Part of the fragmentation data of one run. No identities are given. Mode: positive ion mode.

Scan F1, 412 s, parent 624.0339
393.9698 (I=40)
413.9760 (I=20)
415.9718 (I=24)
455.9859 (I=27)
475.9931 (I=20)
477.9882 (I=49)
540.0052 (I=123)
558.0156 (I=43)
622.0294 (I=1000)

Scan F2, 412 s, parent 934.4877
110.0708 (I=656)
120.0803 (I=1000)
129.1031 (I=698)
136.0743 (I=372)
159.0765 (I=315)
167.0811 (I=235)
183.1524 (I=224)
197.1286 (I=235)
199.1105 (I=226)
226.1199 (I=240)
231.1072 (I=237)
237.1323 (I=221)
258.1070 (I=225)
299.1687 (I=285)

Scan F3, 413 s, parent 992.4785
104.0523 (I=494)
120.0805 (I=802)
129.1024 (I=852)
136.0750 (I=651)
159.0913 (I=766)
233.1625 (I=479)
245.0948 (I=904)
262.1025 (I=962)
344.1643 (I=1000)
356.1060 (I=446)
391.1441 (I=921)
504.2254 (I=570)
542.2230 (I=658)
707.3094 (I=542)

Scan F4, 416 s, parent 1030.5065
104.0525 (I=271)
120.0809 (I=439)
147.1122 (I=301)
159.0913 (I=1000)
233.1635 (I=225)
245.0952 (I=786)
344.1636 (I=741)
347.2283 (I=543)
475.2863 (I=625)
542.2272 (I=322)
574.3546 (I=357)
707.3058 (I=304)
737.4152 (I=260)
740.8655 (I=234)

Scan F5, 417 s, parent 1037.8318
104.0533 (I=405)
120.0800 (I=412)
129.1019 (I=254)
130.0853 (I=214)
136.0763 (I=229)
147.1100 (I=215)
159.0905 (I=358)
245.0945 (I=1000)
246.1787 (I=274)
344.1630 (I=583)
347.2291 (I=409)
431.1924 (I=216)
542.2254 (I=242)
1037.8329 (I=427)

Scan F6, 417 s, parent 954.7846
110.0706 (I=341)
120.0807 (I=1000)
136.0744 (I=658)
159.0893 (I=503)
213.0858 (I=357)
228.1354 (I=437)
230.1142 (I=666)
231.0969 (I=622)
233.1671 (I=375)
243.1303 (I=348)
244.0945 (I=413)
245.0938 (I=486)
248.1234 (I=576)
293.1146 (I=365)

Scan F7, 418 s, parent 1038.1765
104.0536 (I=571)
120.0824 (I=336)
129.1038 (I=382)
136.0756 (I=490)
138.0560 (I=616)
159.0916 (I=382)
212.1057 (I=364)
226.1190 (I=382)
245.0991 (I=1000)
246.0962 (I=357)
316.1686 (I=375)
344.1653 (I=497)
428.2397 (I=323)
1038.1777 (I=418)

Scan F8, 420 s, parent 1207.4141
110.0719 (I=343)
120.0824 (I=820)
129.1032 (I=1000)
136.0768 (I=544)
159.0910 (I=343)
201.1254 (I=305)
228.1321 (I=327)
229.0812 (I=256)
235.1083 (I=288)
244.0957 (I=844)
246.1122 (I=252)
284.1289 (I=378)
343.1695 (I=263)
357.1450 (I=453)

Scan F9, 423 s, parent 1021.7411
120.0813 (I=525)
129.1020 (I=1000)
136.0754 (I=289)
159.0895 (I=347)
171.1119 (I=243)
181.0948 (I=199)
203.0858 (I=209)
213.0859 (I=399)
226.1570 (I=198)
242.1122 (I=235)
284.1257 (I=359)
320.1135 (I=197)
367.1628 (I=231)
383.1969 (I=198)

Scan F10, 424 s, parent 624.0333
393.9700 (I=29)
413.9744 (I=24)
415.9716 (I=25)
455.9860 (I=30)
475.9929 (I=33)
477.9889 (I=61)
540.0053 (I=117)
558.0157 (I=50)
622.0294 (I=1000)
624.0311 (I=25)

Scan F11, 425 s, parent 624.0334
331.9521 (I=21)
393.9707 (I=37)
415.9716 (I=26)
455.9865 (I=25)
475.9930 (I=41)
477.9879 (I=52)
540.0058 (I=128)
558.0161 (I=41)
622.0294 (I=1000)
624.0322 (I=23)

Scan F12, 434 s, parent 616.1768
159.0885 (I=39)
210.1062 (I=38)
294.1902 (I=41)
335.0064 (I=38)
415.0927 (I=42)
498.1464 (I=56)
544.1735 (I=44)
555.1620 (I=56)
557.1626 (I=368)
558.1645 (I=77)
559.1692 (I=59)
574.1520 (I=48)
614.1832 (I=62)
616.1736 (I=1000)

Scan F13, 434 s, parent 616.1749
129.1043 (I=40)
408.7145 (I=25)
484.1357 (I=24)
498.1503 (I=55)
528.1199 (I=25)
540.0054 (I=30)
543.1400 (I=30)
544.1578 (I=25)
555.1663 (I=38)
557.1630 (I=479)
558.1635 (I=126)
559.1662 (I=51)
614.1824 (I=71)
616.1744 (I=1000)

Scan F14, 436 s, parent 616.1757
498.1460 (I=34)
499.1505 (I=33)
543.1456 (I=15)
544.1501 (I=19)
555.1665 (I=32)
556.1651 (I=13)
557.1613 (I=436)
558.1669 (I=154)
559.0793 (I=12)
559.1704 (I=30)
560.1688 (I=14)
598.1598 (I=13)
614.1792 (I=84)
616.1747 (I=1000)

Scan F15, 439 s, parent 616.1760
498.1498 (I=46)
499.1552 (I=8)
543.1449 (I=13)
555.1667 (I=30)
556.1664 (I=14)
557.1624 (I=419)
558.1655 (I=159)
559.1689 (I=33)
614.1807 (I=67)
616.1762 (I=1000)

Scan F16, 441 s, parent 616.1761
498.1504 (I=42)
499.1534 (I=11)
543.1469 (I=16)
555.1655 (I=42)
556.1693 (I=13)
557.1629 (I=451)
558.1650 (I=209)
559.1685 (I=32)
614.1797 (I=59)
616.1764 (I=1000)

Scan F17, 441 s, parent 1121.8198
120.0797 (I=934)
129.1024 (I=554)
136.0752 (I=988)
183.1494 (I=544)
204.1332 (I=584)
244.0912 (I=552)
314.1156 (I=807)
315.1274 (I=628)
326.1706 (I=1000)
454.2276 (I=688)
631.3369 (I=495)
794.4053 (I=762)
907.4894 (I=600)
1020.5740 (I=566)

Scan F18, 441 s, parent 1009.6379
120.0801 (I=1000)
129.1013 (I=656)
136.0752 (I=729)
183.1478 (I=460)
204.1335 (I=321)
244.0928 (I=575)
284.1953 (I=301)
314.1159 (I=374)
315.1284 (I=580)
326.1696 (I=649)
454.2315 (I=391)
525.2651 (I=354)
794.4045 (I=646)
907.4858 (I=513)

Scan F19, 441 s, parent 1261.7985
120.0806 (I=403)
136.0757 (I=439)
183.1490 (I=384)
204.1328 (I=526)
314.1166 (I=777)
315.1285 (I=536)
326.1704 (I=1000)
454.2289 (I=668)
631.3398 (I=406)
741.3217 (I=537)
794.4028 (I=777)
907.4847 (I=515)
1020.5681 (I=589)
1091.6077 (I=465)

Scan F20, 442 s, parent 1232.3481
120.0815 (I=268)
129.1024 (I=162)
204.0914 (I=166)
231.0641 (I=112)
258.1087 (I=128)
284.1207 (I=117)
353.1754 (I=125)
572.1851 (I=120)
614.1765 (I=128)
615.1658 (I=1000)
616.1713 (I=583)
617.1875 (I=118)
1187.0513 (I=123)
1232.3452 (I=386)

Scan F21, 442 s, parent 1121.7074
120.0810 (I=1000)
129.1020 (I=487)
136.0754 (I=989)
183.1490 (I=703)
204.1345 (I=726)
244.0928 (I=658)
314.1150 (I=512)
315.1286 (I=916)
326.1706 (I=928)
454.2288 (I=528)
525.2632 (I=705)
794.4020 (I=695)
907.4857 (I=779)
1020.5691 (I=516)

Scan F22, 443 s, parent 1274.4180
129.1001 (I=596)
136.0749 (I=1000)
204.1326 (I=669)
314.1175 (I=552)
315.1278 (I=753)
317.2168 (I=425)
326.1696 (I=827)
454.2307 (I=549)
615.1697 (I=720)
616.1740 (I=575)
631.3392 (I=448)
794.4031 (I=502)
907.4869 (I=487)
1231.3478 (I=454)

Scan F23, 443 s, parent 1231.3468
120.0800 (I=283)
129.1022 (I=290)
168.0670 (I=214)
185.1318 (I=176)
204.0835 (I=211)
246.1287 (I=159)
366.1307 (I=161)
572.1745 (I=197)
597.1579 (I=171)
615.1683 (I=1000)
616.1738 (I=576)
617.1764 (I=352)
731.1434 (I=169)
1231.3436 (I=328)

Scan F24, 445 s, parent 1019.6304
120.0802 (I=1000)
129.1023 (I=895)
136.0750 (I=648)
157.1338 (I=339)
159.0914 (I=363)
183.1472 (I=331)
231.0944 (I=368)
242.1487 (I=327)
296.1559 (I=311)
315.1286 (I=362)
320.0927 (I=325)
326.1740 (I=325)
794.4019 (I=403)
795.4034 (I=345)

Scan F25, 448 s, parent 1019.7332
110.0723 (I=412)
120.0805 (I=422)
129.1023 (I=764)
136.0736 (I=1000)
183.1494 (I=669)
187.1083 (I=458)
201.1231 (I=485)
215.1396 (I=414)
244.0946 (I=392)
249.1174 (I=384)
314.1184 (I=412)
315.1276 (I=424)
326.1715 (I=467)
478.1904 (I=380)

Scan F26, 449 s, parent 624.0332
393.9711 (I=34)
413.9755 (I=20)
455.9871 (I=23)
475.9930 (I=31)
477.9886 (I=47)
540.0049 (I=122)
558.0150 (I=42)
622.0291 (I=1000)
624.0308 (I=26)

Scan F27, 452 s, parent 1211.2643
120.0807 (I=464)
272.1720 (I=271)
284.0698 (I=369)
302.0798 (I=1000)
320.0906 (I=653)
415.1635 (I=654)
433.1747 (I=573)
484.2498 (I=939)
485.2543 (I=229)
562.2160 (I=343)
587.2585 (I=198)
644.2809 (I=611)
761.3117 (I=258)
772.3364 (I=313)

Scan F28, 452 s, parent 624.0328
331.9534 (I=27)
393.9709 (I=32)
413.9765 (I=21)
455.9869 (I=30)
475.9919 (I=36)
477.9879 (I=66)
540.0055 (I=136)
558.0146 (I=51)
622.0289 (I=1000)
624.0343 (I=26)

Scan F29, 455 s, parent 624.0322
331.9540 (I=21)
393.9687 (I=36)
413.9757 (I=25)
415.9712 (I=20)
455.9862 (I=29)
475.9915 (I=32)
477.9883 (I=54)
540.0051 (I=141)
558.0153 (I=46)
622.0294 (I=1000)
624.0312 (I=32)

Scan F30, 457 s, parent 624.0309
331.9523 (I=21)
393.9702 (I=30)
413.9763 (I=23)
415.9715 (I=21)
455.9853 (I=31)
475.9932 (I=37)
477.9884 (I=56)
540.0047 (I=120)
558.0146 (I=46)
622.0295 (I=1000)
624.0325 (I=25)

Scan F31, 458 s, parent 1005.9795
110.0691 (I=253)
120.0796 (I=847)
129.1024 (I=1000)
136.0744 (I=462)
155.0827 (I=300)
159.0923 (I=187)
201.1209 (I=195)
215.1364 (I=232)
226.1149 (I=281)
261.1503 (I=175)
280.1314 (I=175)
286.1606 (I=175)
315.1364 (I=208)
399.2060 (I=177)

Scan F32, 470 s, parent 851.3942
103.0554 (I=21)
110.0700 (I=51)
120.0813 (I=59)
129.1016 (I=103)
130.0653 (I=39)
136.0778 (I=30)
159.0920 (I=34)
187.0677 (I=23)
201.1246 (I=26)
228.1329 (I=37)
243.1284 (I=23)
437.1924 (I=1000)
438.1970 (I=293)
439.1974 (I=43)

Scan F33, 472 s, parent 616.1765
139.0932 (I=60)
464.2090 (I=60)
498.1471 (I=75)
501.4014 (I=61)
520.9728 (I=60)
555.1589 (I=76)
557.1619 (I=497)
558.1598 (I=120)
558.2674 (I=67)
559.1591 (I=67)
560.1797 (I=100)
576.0567 (I=60)
606.7156 (I=68)
616.1752 (I=1000)

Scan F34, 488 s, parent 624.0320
393.9694 (I=34)
413.9763 (I=23)
455.9872 (I=29)
475.9919 (I=28)
477.9882 (I=67)
540.0054 (I=114)
541.0082 (I=24)
558.0154 (I=46)
622.0291 (I=1000)
624.0328 (I=26)

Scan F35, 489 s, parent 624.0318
331.9540 (I=21)
393.9697 (I=33)
413.9766 (I=23)
455.9873 (I=30)
475.9910 (I=26)
477.9879 (I=60)
540.0049 (I=125)
558.0148 (I=42)
622.0285 (I=1000)
624.0316 (I=25)

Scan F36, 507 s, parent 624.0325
393.9713 (I=29)
413.9750 (I=30)
455.9867 (I=27)
475.9914 (I=31)
477.9886 (I=51)
540.0060 (I=146)
558.0152 (I=42)
622.0291 (I=1000)
624.0306 (I=22)

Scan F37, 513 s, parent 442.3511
95.0843 (I=166)
102.0944 (I=136)
111.1140 (I=145)
129.0778 (I=125)
144.1012 (I=195)
145.0500 (I=229)
177.1096 (I=121)
184.0759 (I=136)
226.0821 (I=127)
237.7288 (I=129)
327.8488 (I=129)
363.8075 (I=130)
424.9144 (I=141)
442.3525 (I=1000)

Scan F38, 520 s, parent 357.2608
131.9229 (I=87)
165.1626 (I=171)
170.9994 (I=118)
191.0143 (I=87)
192.9173 (I=88)
195.9460 (I=121)
210.9656 (I=87)
241.1705 (I=87)
259.0612 (I=90)
300.8725 (I=93)
302.7961 (I=90)
308.7955 (I=96)
326.8632 (I=91)
357.2604 (I=1000)

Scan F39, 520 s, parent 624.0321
393.9699 (I=37)
413.9760 (I=21)
415.9704 (I=22)
455.9855 (I=30)
475.9926 (I=37)
477.9877 (I=61)
540.0048 (I=124)
558.0152 (I=51)
622.0286 (I=1000)
624.0309 (I=23)

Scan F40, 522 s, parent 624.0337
331.9521 (I=24)
393.9703 (I=37)
413.9759 (I=28)
415.9715 (I=21)
455.9857 (I=39)
475.9933 (I=43)
477.9896 (I=55)
540.0037 (I=137)
558.0148 (I=39)
622.0292 (I=1000)
624.0334 (I=32)

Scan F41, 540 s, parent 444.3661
103.0398 (I=141)
125.0966 (I=92)
131.8566 (I=63)
144.1003 (I=141)
149.1330 (I=72)
162.1165 (I=60)
163.1471 (I=93)
171.1399 (I=60)
177.1686 (I=96)
265.2551 (I=143)
302.8999 (I=60)
367.2832 (I=143)
385.3032 (I=62)
444.3661 (I=1000)

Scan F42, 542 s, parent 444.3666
85.0269 (I=136)
95.0857 (I=191)
111.1145 (I=202)
144.1026 (I=303)
145.0504 (I=375)
156.8874 (I=200)
204.1232 (I=184)
206.0261 (I=145)
210.9714 (I=136)
216.0338 (I=125)
227.1348 (I=180)
241.9892 (I=121)
270.8869 (I=127)
444.3656 (I=1000)

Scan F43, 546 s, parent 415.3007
97.0643 (I=85)
119.0847 (I=86)
136.0157 (I=96)
147.9651 (I=94)
149.1329 (I=100)
150.9810 (I=87)
163.0820 (I=102)
191.0032 (I=85)
250.0955 (I=107)
291.1024 (I=85)
303.1904 (I=89)
392.2822 (I=83)
403.7146 (I=96)
415.3030 (I=1000)

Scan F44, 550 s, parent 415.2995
71.0425 (I=64)
141.9666 (I=67)
184.0745 (I=105)
187.9743 (I=62)
195.0790 (I=63)
209.1507 (I=63)
214.0284 (I=63)
242.9891 (I=62)
273.1589 (I=69)
364.7595 (I=62)
400.1084 (I=66)
412.3363 (I=133)
413.3422 (I=84)
415.3031 (I=1000)

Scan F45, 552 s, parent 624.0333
331.9525 (I=23)
393.9696 (I=39)
415.9710 (I=24)
475.9917 (I=35)
477.9881 (I=51)
540.0039 (I=111)
558.0159 (I=41)
622.0289 (I=1000)
624.0320 (I=24)

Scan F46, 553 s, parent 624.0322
393.9684 (I=33)
415.9729 (I=21)
455.9854 (I=26)
475.9922 (I=25)
477.9872 (I=53)
540.0043 (I=122)
541.0051 (I=22)
558.0152 (I=38)
622.0286 (I=1000)
624.0345 (I=29)

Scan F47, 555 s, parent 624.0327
331.9518 (I=21)
393.9688 (I=27)
455.9859 (I=33)
475.9908 (I=43)
477.9884 (I=58)
540.0044 (I=123)
558.0148 (I=38)
622.0286 (I=1000)
624.0334 (I=30)

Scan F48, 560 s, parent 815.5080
120.0793 (I=317)
129.1012 (I=256)
136.0742 (I=216)
141.1038 (I=166)
169.1796 (I=189)
183.1142 (I=249)
184.0723 (I=390)
205.0942 (I=210)
336.0695 (I=189)
360.2822 (I=164)
367.2084 (I=185)
468.1916 (I=174)
512.0414 (I=176)
815.5085 (I=1000)

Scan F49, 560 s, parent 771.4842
120.0815 (I=312)
129.1036 (I=246)
136.0758 (I=122)
158.0897 (I=140)
167.1329 (I=127)
187.1075 (I=142)
201.1192 (I=170)
207.1804 (I=116)
596.9042 (I=135)
617.8459 (I=134)
653.9220 (I=106)
674.3762 (I=137)
748.8408 (I=117)
771.4837 (I=1000)

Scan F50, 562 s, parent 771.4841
65.0283 (I=67)
129.1010 (I=107)
139.8795 (I=89)
149.0926 (I=76)
167.0912 (I=75)
184.0723 (I=80)
227.1048 (I=78)
308.1602 (I=71)
327.1723 (I=73)
420.1825 (I=76)
421.1202 (I=71)
526.5543 (I=76)
694.4716 (I=98)
771.4862 (I=1000)

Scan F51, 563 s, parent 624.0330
393.9691 (I=38)
415.9718 (I=23)
455.9874 (I=28)
475.9927 (I=30)
477.9881 (I=51)
540.0049 (I=147)
558.0154 (I=42)
622.0291 (I=1000)
624.0317 (I=23)

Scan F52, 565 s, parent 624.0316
393.9706 (I=31)
415.9706 (I=23)
455.9887 (I=36)
475.9921 (I=30)
477.9886 (I=46)
540.0043 (I=129)
558.0149 (I=47)
622.0288 (I=1000)
624.0305 (I=26)

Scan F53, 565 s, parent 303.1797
104.9812 (I=132)
107.0875 (I=130)
118.9979 (I=244)
121.0125 (I=878)
122.0151 (I=192)
136.9309 (I=179)
137.0089 (I=1000)
139.0248 (I=117)
153.0022 (I=553)
155.0179 (I=218)
171.0127 (I=324)
203.0910 (I=203)
219.0856 (I=202)
221.1020 (I=161)

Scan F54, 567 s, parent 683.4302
141.0457 (I=42)
141.1016 (I=39)
213.0902 (I=37)
360.1277 (I=43)
361.3962 (I=44)
399.1428 (I=44)
508.7767 (I=42)
546.3597 (I=38)
561.3807 (I=47)
567.3163 (I=38)
605.4130 (I=52)
609.1121 (I=39)
622.0257 (I=55)
683.4313 (I=1000)

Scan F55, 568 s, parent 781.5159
104.0526 (I=32)
120.0777 (I=49)
129.1018 (I=96)
136.0715 (I=53)
148.0675 (I=26)
152.0338 (I=25)
159.0919 (I=38)
184.0686 (I=36)
187.1391 (I=32)
282.1837 (I=38)
342.1786 (I=25)
511.2645 (I=27)
556.8666 (I=26)
781.5165 (I=1000)

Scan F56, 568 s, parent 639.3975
149.0196 (I=42)
184.0701 (I=213)
264.2251 (I=38)
272.7780 (I=42)
307.0375 (I=49)
363.2686 (I=53)
394.8252 (I=43)
464.8888 (I=43)
467.0084 (I=40)
470.2443 (I=49)
524.3702 (I=40)
596.6448 (I=39)
600.9203 (I=41)
639.3989 (I=1000)

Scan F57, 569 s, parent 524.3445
104.1018 (I=198)
105.1069 (I=27)
124.9929 (I=83)
166.0535 (I=24)
184.0639 (I=1000)
185.0676 (I=49)
258.0964 (I=28)
341.2867 (I=125)
506.3334 (I=55)
524.3455 (I=180)

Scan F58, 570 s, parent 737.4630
129.0958 (I=27)
130.0601 (I=25)
155.1888 (I=21)
165.0498 (I=21)
185.0812 (I=21)
268.0741 (I=21)
302.1245 (I=27)
400.1723 (I=21)
417.8794 (I=20)
477.6653 (I=25)
508.6038 (I=22)
590.7961 (I=20)
701.3459 (I=21)
737.4644 (I=1000)

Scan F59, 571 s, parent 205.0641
97.9561 (I=101)
102.9331 (I=122)
112.9586 (I=114)
118.9306 (I=128)
121.0182 (I=110)
137.9326 (I=97)
149.0087 (I=1000)
163.9256 (I=106)
165.1032 (I=110)
166.9599 (I=104)
168.8573 (I=112)
176.9550 (I=112)
179.0967 (I=97)
183.9733 (I=112)

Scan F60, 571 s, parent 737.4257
129.0855 (I=189)
136.0630 (I=137)
150.0171 (I=128)
159.0810 (I=146)
184.0603 (I=175)
187.0868 (I=182)
241.0625 (I=139)
251.0800 (I=141)
256.9500 (I=135)
310.1311 (I=135)
392.1438 (I=125)
473.2623 (I=125)
473.6732 (I=134)
737.4258 (I=1000)

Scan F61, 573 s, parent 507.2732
127.0552 (I=19)
138.0510 (I=19)
142.0416 (I=33)
152.0437 (I=21)
155.0518 (I=35)
339.2516 (I=35)
341.9877 (I=23)
381.0702 (I=23)
382.1484 (I=24)
383.3473 (I=30)
421.1848 (I=19)
422.1809 (I=24)
437.1111 (I=20)
507.2735 (I=1000)

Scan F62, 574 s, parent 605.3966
184.0640 (I=17)
204.0706 (I=7)
232.1585 (I=7)
257.0261 (I=8)
274.1700 (I=7)
312.9601 (I=7)
343.2920 (I=7)
415.1481 (I=8)
471.0450 (I=8)
511.2016 (I=7)
535.2982 (I=7)
558.2577 (I=7)
578.0901 (I=7)
605.3969 (I=1000)

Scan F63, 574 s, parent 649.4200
170.0448 (I=76)
175.1868 (I=86)
184.0650 (I=219)
185.0732 (I=107)
186.1151 (I=85)
196.9331 (I=78)
206.0517 (I=86)
279.0461 (I=90)
293.9289 (I=77)
376.7423 (I=79)
443.6722 (I=78)
455.0613 (I=80)
500.7483 (I=78)
649.4236 (I=1000)

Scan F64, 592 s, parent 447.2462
134.9815 (I=247)
167.0353 (I=122)
169.0239 (I=127)
176.9931 (I=144)
184.0703 (I=197)
190.9511 (I=123)
213.0118 (I=136)
265.0301 (I=144)
313.2713 (I=348)
353.2726 (I=158)
415.2241 (I=122)
415.8097 (I=151)
416.2435 (I=122)
447.2454 (I=1000)

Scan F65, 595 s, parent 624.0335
393.9694 (I=41)
413.9761 (I=22)
415.9702 (I=21)
455.9863 (I=29)
475.9939 (I=32)
477.9887 (I=59)
540.0046 (I=155)
541.0071 (I=21)
558.0170 (I=42)
622.0289 (I=1000)
624.0316 (I=28)

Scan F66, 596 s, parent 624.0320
393.9692 (I=39)
413.9767 (I=25)
415.9693 (I=30)
455.9870 (I=35)
475.9930 (I=34)
477.9885 (I=58)
540.0052 (I=141)
558.0143 (I=53)
622.0293 (I=1000)
624.0307 (I=28)

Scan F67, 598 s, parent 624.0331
393.9698 (I=23)
455.9865 (I=22)
475.9925 (I=26)
477.9883 (I=53)
540.0046 (I=126)
558.0144 (I=38)
622.0287 (I=1000)
624.0320 (I=24)

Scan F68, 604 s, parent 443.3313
141.0034 (I=75)
164.0153 (I=75)
173.1299 (I=72)
189.0023 (I=100)
199.1179 (I=70)
202.0061 (I=86)
243.0327 (I=80)
278.1425 (I=110)
325.8330 (I=80)
339.2478 (I=71)
351.8174 (I=75)
440.3648 (I=92)
441.3708 (I=83)
443.3318 (I=1000)

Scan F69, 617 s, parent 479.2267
160.9762 (I=106)
162.9886 (I=108)
168.0414 (I=66)
178.9817 (I=56)
187.0245 (I=68)
260.1104 (I=66)
263.1108 (I=54)
274.1291 (I=68)
297.0064 (I=60)
359.2042 (I=84)
369.1157 (I=51)
435.7798 (I=50)
471.4017 (I=48)
479.2278 (I=1000)

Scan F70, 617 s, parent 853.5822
110.0735 (I=75)
136.0762 (I=133)
183.1117 (I=79)
184.1056 (I=84)
201.1227 (I=82)
216.0953 (I=112)
240.1351 (I=85)
252.1353 (I=74)
285.1705 (I=76)
388.6886 (I=78)
401.1550 (I=85)
473.2608 (I=205)
783.4688 (I=74)
853.5839 (I=1000)

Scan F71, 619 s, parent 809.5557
120.0809 (I=123)
129.1019 (I=97)
155.0790 (I=83)
184.0757 (I=86)
187.1387 (I=116)
231.1518 (I=60)
269.1787 (I=62)
404.7581 (I=73)
498.2329 (I=69)
564.5030 (I=58)
610.8010 (I=69)
622.8565 (I=60)
627.5200 (I=63)
809.5587 (I=1000)

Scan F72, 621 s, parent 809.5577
95.0868 (I=153)
120.0857 (I=153)
129.1005 (I=147)
136.0748 (I=213)
146.9867 (I=266)
159.0926 (I=147)
184.0726 (I=511)
201.2327 (I=161)
455.7044 (I=159)
508.2840 (I=153)
578.9708 (I=145)
633.0530 (I=163)
634.0836 (I=225)
809.5591 (I=1000)

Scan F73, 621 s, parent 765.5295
133.0831 (I=43)
184.0744 (I=128)
185.0857 (I=39)
201.1188 (I=33)
228.0796 (I=32)
281.1473 (I=34)
369.2953 (I=33)
382.2888 (I=31)
389.9868 (I=31)
496.3757 (I=37)
541.0068 (I=34)
577.5111 (I=33)
694.9154 (I=33)
765.5320 (I=1000)

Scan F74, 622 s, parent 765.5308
183.1467 (I=38)
184.0724 (I=207)
185.0842 (I=50)
267.1613 (I=78)
280.1250 (I=37)
284.1281 (I=52)
285.1782 (I=95)
312.1442 (I=62)
374.8741 (I=42)
471.2306 (I=37)
558.9346 (I=38)
577.5163 (I=54)
685.2151 (I=41)
765.5289 (I=1000)

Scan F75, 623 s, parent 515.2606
142.9385 (I=77)
158.9984 (I=38)
177.0171 (I=29)
214.9176 (I=29)
234.9480 (I=29)
378.7442 (I=36)
395.3143 (I=114)
402.7611 (I=29)
408.2649 (I=31)
430.1650 (I=31)
435.2976 (I=32)
449.1725 (I=39)
471.2205 (I=32)
515.2609 (I=1000)

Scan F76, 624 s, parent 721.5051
103.0567 (I=22)
129.1011 (I=34)
137.0611 (I=24)
151.0898 (I=25)
183.0122 (I=21)
184.0724 (I=59)
203.1009 (I=21)
213.0884 (I=23)
306.1466 (I=22)
326.1761 (I=24)
385.1735 (I=25)
481.3235 (I=21)
608.1757 (I=28)
721.5033 (I=1000)

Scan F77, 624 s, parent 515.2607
124.9937 (I=42)
133.0900 (I=46)
142.9403 (I=118)
154.9144 (I=41)
157.0643 (I=48)
202.9281 (I=40)
247.2153 (I=40)
308.0836 (I=38)
341.3009 (I=46)
411.1376 (I=43)
465.7822 (I=38)
473.2507 (I=40)
499.6805 (I=47)
515.2607 (I=1000)

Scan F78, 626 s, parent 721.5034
136.0762 (I=81)
157.0992 (I=82)
181.0979 (I=102)
184.0743 (I=242)
185.0762 (I=96)
198.1205 (I=82)
246.9840 (I=81)
351.7874 (I=81)
366.1543 (I=87)
380.1497 (I=90)
388.9316 (I=87)
577.5128 (I=84)
639.0234 (I=91)
721.5029 (I=1000)

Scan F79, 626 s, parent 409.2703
97.9685 (I=131)
103.9546 (I=106)
112.9995 (I=1000)
127.9942 (I=91)
135.1156 (I=96)
141.9598 (I=146)
169.0260 (I=952)
184.0768 (I=96)
188.0136 (I=95)
198.0366 (I=121)
279.2673 (I=85)
282.1261 (I=78)
283.1372 (I=73)
407.3176 (I=67)

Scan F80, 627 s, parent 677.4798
159.1087 (I=25)
184.0742 (I=72)
185.0832 (I=25)
227.1019 (I=24)
303.0972 (I=26)
318.1676 (I=24)
321.2420 (I=36)
376.6657 (I=28)
402.2266 (I=25)
425.2258 (I=33)
625.8365 (I=26)
633.8732 (I=27)
662.3619 (I=26)
677.4799 (I=1000)

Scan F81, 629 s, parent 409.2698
112.9993 (I=657)
113.9763 (I=49)
115.9604 (I=53)
131.0114 (I=47)
144.9703 (I=47)
156.0794 (I=49)
169.0259 (I=1000)
170.0272 (I=102)
173.9704 (I=49)
184.0727 (I=98)
189.0170 (I=74)
206.0463 (I=58)
214.9427 (I=47)
239.2391 (I=58)

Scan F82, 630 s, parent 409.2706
97.1095 (I=90)
111.1146 (I=86)
112.9996 (I=803)
128.0006 (I=79)
132.1035 (I=87)
141.9574 (I=118)
159.9696 (I=83)
169.0255 (I=1000)
184.0746 (I=250)
242.1040 (I=100)
250.8951 (I=97)
256.8842 (I=81)
285.1344 (I=119)
333.8073 (I=80)

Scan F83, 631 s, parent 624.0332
331.9542 (I=22)
393.9696 (I=34)
413.9778 (I=22)
455.9864 (I=30)
475.9917 (I=27)
477.9881 (I=59)
540.0051 (I=111)
558.0136 (I=48)
622.0288 (I=1000)
624.0320 (I=24)

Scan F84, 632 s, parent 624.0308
331.9533 (I=21)
393.9703 (I=31)
415.9719 (I=27)
455.9861 (I=24)
475.9937 (I=30)
477.9878 (I=47)
540.0050 (I=118)
558.0149 (I=31)
622.0291 (I=1000)
624.0342 (I=25)

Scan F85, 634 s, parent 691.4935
114.0525 (I=58)
129.1016 (I=61)
159.0936 (I=66)
184.0731 (I=318)
185.8926 (I=60)
187.1305 (I=65)
204.0850 (I=60)
249.1379 (I=64)
294.8794 (I=63)
315.2881 (I=56)
370.1245 (I=57)
443.2306 (I=78)
502.2831 (I=61)
691.4933 (I=1000)

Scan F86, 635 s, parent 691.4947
117.9639 (I=80)
124.1129 (I=98)
141.0717 (I=75)
155.0826 (I=94)
155.1148 (I=75)
184.0726 (I=555)
200.9620 (I=75)
216.1187 (I=85)
294.2892 (I=85)
423.2483 (I=94)
455.0934 (I=75)
587.8190 (I=76)
616.1724 (I=82)
691.4954 (I=1000)

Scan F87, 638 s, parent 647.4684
177.0566 (I=21)
183.9598 (I=26)
185.0777 (I=20)
238.0668 (I=29)
326.1520 (I=26)
331.1669 (I=21)
357.2815 (I=20)
409.8406 (I=21)
425.9884 (I=25)
538.4066 (I=25)
554.3102 (I=25)
621.9537 (I=22)
645.4960 (I=21)
647.4680 (I=1000)

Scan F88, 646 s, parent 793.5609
102.0558 (I=53)
129.1021 (I=52)
130.1029 (I=51)
159.0903 (I=65)
184.0709 (I=209)
185.0761 (I=65)
186.0752 (I=89)
452.2062 (I=52)
463.2730 (I=52)
605.5480 (I=186)
606.5563 (I=73)
749.9570 (I=52)
790.6265 (I=57)
793.5615 (I=1000)

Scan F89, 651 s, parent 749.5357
65.0668 (I=14)
115.0886 (I=14)
120.0851 (I=14)
159.0886 (I=23)
184.0724 (I=94)
365.7930 (I=14)
415.3116 (I=15)
457.2714 (I=15)
463.3400 (I=15)
553.0850 (I=14)
601.7855 (I=14)
612.0248 (I=14)
738.5797 (I=16)
749.5367 (I=1000)

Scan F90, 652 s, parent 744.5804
111.0747 (I=86)
115.0844 (I=88)
159.0942 (I=158)
169.1919 (I=119)
177.1107 (I=154)
184.0721 (I=1000)
187.1115 (I=100)
213.0857 (I=92)
213.2184 (I=106)
257.2453 (I=132)
265.1629 (I=108)
301.2720 (I=206)
550.7781 (I=88)
604.5356 (I=92)

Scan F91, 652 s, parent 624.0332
331.9532 (I=22)
393.9695 (I=23)
413.9757 (I=22)
415.9707 (I=23)
455.9858 (I=39)
475.9924 (I=36)
477.9889 (I=51)
540.0051 (I=107)
541.0055 (I=21)
558.0159 (I=44)
622.0292 (I=1000)

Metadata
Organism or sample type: Homo sapiens
Instrument: maXis
Run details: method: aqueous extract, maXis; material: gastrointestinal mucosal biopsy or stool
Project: Human dataset
Tags: Human, Gastrointestinal tract
MassIVE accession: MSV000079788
